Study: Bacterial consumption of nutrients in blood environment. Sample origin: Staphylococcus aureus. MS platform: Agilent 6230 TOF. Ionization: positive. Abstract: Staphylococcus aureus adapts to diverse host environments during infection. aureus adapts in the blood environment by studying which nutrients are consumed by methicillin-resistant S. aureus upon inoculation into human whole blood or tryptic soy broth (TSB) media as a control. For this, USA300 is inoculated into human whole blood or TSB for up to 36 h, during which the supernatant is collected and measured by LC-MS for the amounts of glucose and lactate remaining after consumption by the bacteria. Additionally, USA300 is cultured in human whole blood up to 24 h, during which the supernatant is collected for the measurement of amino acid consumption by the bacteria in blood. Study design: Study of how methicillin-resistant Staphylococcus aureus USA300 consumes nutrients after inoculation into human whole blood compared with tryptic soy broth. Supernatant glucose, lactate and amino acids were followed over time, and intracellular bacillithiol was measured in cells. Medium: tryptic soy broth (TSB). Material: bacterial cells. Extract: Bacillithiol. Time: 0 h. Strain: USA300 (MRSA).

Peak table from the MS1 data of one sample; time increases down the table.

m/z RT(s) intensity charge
73.028 74 1.5e4 -
183.137 75 3.0e4 -
208.160 75 2.0e4 -
523.466 75 1.5e4 -
719.360 75 1.2e4 -
887.571 76 2.8e4 1
217.110 76 2.1e4 -
809.584 76 1.9e4 -
863.634 76 1.2e4 -
173.092 77 3.5e4 -
930.621 77 2.7e4 -
512.418 77 2.7e4 -
440.133 77 2.2e4 -
349.160 77 2.0e4 -
440.365 77 1.9e4 -
299.263 77 1.9e4 -
259.189 77 1.7e4 -
91.074 77 1.3e4 -
964.470 77 1.2e4 -
113.060 77 1.1e4 -
498.401 78 3.4e4 -
70.066 78 3.4e4 -
575.414 78 3.2e4 -
161.132 78 3.2e4 -
55.029 78 3.1e4 -
272.262 78 2.6e4 -
556.445 78 2.5e4 -
71.050 78 2.4e4 -
629.297 78 2.3e4 -
411.052 78 2.1e4 -
570.455 78 2.1e4 -
186.145 78 2.0e4 -
53.003 78 2.0e4 -
549.083 78 1.9e4 -
202.217 78 1.9e4 -
99.080 78 1.9e4 -
189.201 78 1.9e4 -
157.133 78 1.9e4 -
605.146 78 1.8e4 -
673.321 78 1.7e4 -
368.428 78 1.7e4 -
467.360 78 1.4e4 -
329.289 78 1.2e4 -
416.050 78 1.1e4 -
489.342 79 3.7e4 -
547.387 79 3.4e4 -
513.322 79 2.9e4 -
152.143 79 2.7e4 -
279.212 79 2.6e4 -
150.123 79 2.2e4 -
625.394 79 1.8e4 -
408.316 79 1.7e4 -
499.308 79 1.6e4 -
325.171 79 1.6e4 -
454.269 79 1.5e4 -
394.249 79 1.4e4 -
397.227 79 1.3e4 -
336.317 80 2.8e4 -
329.198 80 2.5e4 -
605.428 80 2.2e4 -
352.249 80 2.2e4 -
533.369 80 2.0e4 -
265.194 80 1.7e4 -
601.464 80 1.7e4 -
659.504 80 1.5e4 -
460.296 80 1.4e4 -
175.166 80 1.3e4 -
433.253 80 1.2e4 -
438.213 80 1.2e4 -
176.092 81 3.7e4 -
370.241 81 3.2e4 -
309.171 81 3.0e4 -
541.388 81 2.8e4 -
591.413 81 2.5e4 -
115.109 81 2.1e4 -
553.381 81 1.9e4 -
272.083 81 1.7e4 -
717.547 81 1.7e4 -
164.088 81 1.6e4 -
1145.983 81 1.5e4 1
138.039 81 1.4e4 -
329.084 81 1.4e4 -
381.212 81 1.2e4 -
775.582 81 1.2e4 -
1131.966 81 1.2e4 -
457.262 81 1.2e4 -
421.251 81 1.1e4 -
488.351 81 9.4e3 -
190.105 82 3.4e4 -
644.561 82 2.5e4 -
243.139 82 2.5e4 -
432.250 82 2.4e4 -
1005.433 82 2.1e4 1
501.380 82 1.5e4 -
324.125 82 1.4e4 -
591.490 82 1.4e4 -
658.508 82 1.4e4 -
479.293 82 1.4e4 -
558.430 82 1.3e4 -
1107.466 82 1.1e4 -
1008.463 82 1.1e4 -
245.133 83 2.4e4 -
142.121 83 1.7e4 -
577.483 83 1.2e4 -
1159.997 83 1.1e4 -
532.437 85 3.4e4 -
262.183 85 3.2e4 -
195.152 85 2.1e4 -
551.506 85 2.0e4 -
336.323 85 1.9e4 -
218.152 86 3.6e4 -
391.290 86 2.9e4 -
349.151 86 2.7e4 -
256.270 86 1.9e4 -
462.217 86 1.5e4 -
833.628 86 1.2e4 -
378.325 86 9.0e3 -
666.688 87 3.7e4 1
90.059 87 2.2e4 -
596.277 87 1.7e4 -
957.649 87 1.4e4 1
342.334 87 1.2e4 -
566.567 87 1.1e4 -
540.214 87 1.1e4 -
616.466 87 9.1e3 -
439.381 88 2.3e4 -
458.379 88 2.2e4 -
513.500 88 1.7e4 -
642.441 88 1.7e4 -
140.078 88 1.6e4 -
189.197 88 1.6e4 -
694.720 88 1.3e4 -
645.546 88 1.2e4 -
598.280 88 1.2e4 -
460.305 88 1.0e4 -
468.398 88 9.8e3 -
575.420 89 2.3e4 -
473.347 89 1.7e4 -
881.342 89 1.6e4 -
250.179 89 1.2e4 -
556.443 89 1.2e4 -
488.361 89 1.2e4 -
545.391 89 1.1e4 -
220.123 90 3.1e4 -
587.550 90 2.9e4 -
128.108 90 2.6e4 -
468.114 90 2.2e4 -
369.255 90 2.2e4 -
472.114 90 2.2e4 -
619.437 90 2.0e4 -
412.049 90 1.9e4 -
217.111 90 1.9e4 -
621.429 90 1.9e4 -
87.086 90 1.9e4 -
72.044 90 1.8e4 -
605.427 90 1.8e4 -
286.276 90 1.8e4 -
506.479 90 1.7e4 -
144.982 90 1.6e4 -
108.083 90 1.6e4 -
416.050 90 1.6e4 -
408.322 90 1.5e4 -
600.470 90 1.5e4 -
596.378 90 1.4e4 -
214.255 90 1.4e4 -
182.191 90 1.3e4 -
673.320 90 1.3e4 -
104.101 90 1.3e4 -
421.246 90 1.2e4 -
360.982 90 1.2e4 -
770.157 90 1.1e4 -
474.110 90 1.1e4 -
167.124 90 1.1e4 -
341.255 90 1.0e4 -
506.348 91 3.4e4 -
347.256 91 2.8e4 -
181.142 91 2.1e4 -
481.293 91 2.0e4 -
823.300 91 1.8e4 -
614.488 91 1.7e4 -
449.285 91 1.7e4 -
281.124 91 1.5e4 -
373.233 91 1.5e4 -
91.075 91 1.3e4 -
558.424 91 1.2e4 -
199.111 92 3.7e4 -
252.188 92 3.6e4 -
309.115 92 3.4e4 -
495.307 92 3.4e4 -
499.307 92 3.1e4 -
509.236 92 2.7e4 -
190.110 92 2.5e4 -
302.172 92 2.2e4 -
329.084 92 2.1e4 -
322.188 92 2.0e4 -
523.339 92 2.0e4 -
181.138 92 1.9e4 -
380.341 92 1.7e4 -
365.184 92 1.5e4 -
381.209 92 1.5e4 -
